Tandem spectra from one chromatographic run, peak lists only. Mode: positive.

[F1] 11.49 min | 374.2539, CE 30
58.6860(1.00),63.7866(0.88),73.2884(0.80),83.1079(0.77),89.6984(0.84),125.4899(0.79),136.3209(0.86),195.7783(0.94),343.7060(1.00)

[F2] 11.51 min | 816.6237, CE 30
184.0523(0.04),184.0733(1.00),758.5692(0.07)

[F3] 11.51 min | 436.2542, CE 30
149.0231(1.00),167.0341(0.52),264.8076(0.45),348.4277(0.42)

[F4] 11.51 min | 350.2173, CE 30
83.9475(0.92),87.9912(0.98),133.0383(1.00),245.2122(0.98),246.7343(0.97),281.7193(0.87)

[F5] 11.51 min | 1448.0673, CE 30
184.0731(1.00),758.5739(0.07)

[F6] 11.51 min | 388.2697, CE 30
53.0314(0.73),72.6960(0.63),77.1972(0.64),88.1122(1.00),90.5373(0.64),122.6255(0.62),220.6361(0.66)

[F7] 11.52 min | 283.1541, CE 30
58.3891(0.92),63.4983(1.00),103.2843(0.89),114.7106(0.95)

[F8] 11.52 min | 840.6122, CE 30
108.9351(0.13),139.8829(0.13),184.0727(1.00),382.3641(0.13),405.3208(0.11),490.3310(0.18),635.6891(0.12)

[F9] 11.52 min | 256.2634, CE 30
50.2184(0.24),56.9303(0.23),57.4257(0.22),99.4969(0.23),215.9755(0.22),256.2635(1.00)

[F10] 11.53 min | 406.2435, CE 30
50.9763(0.78),52.1181(0.92),53.1437(0.82),156.5707(0.97),394.2690(1.00)

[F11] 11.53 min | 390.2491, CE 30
56.1179(0.18),83.7318(0.17),149.0230(1.00)

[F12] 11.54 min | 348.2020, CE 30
59.5289(1.00),64.0525(0.98),116.9370(0.87)

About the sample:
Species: Caenorhabditis elegans
Mass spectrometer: Thermo Orbitrap ID-X Tribrid
Run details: genotype: wild type; medium: NGM plates with OP50, 51 mM NaCl; method: positive mode lipidomics, C18; material: whole worms (day 1 adults); time: day 1 adult; sample source: C.Elegans tissue
Dataset: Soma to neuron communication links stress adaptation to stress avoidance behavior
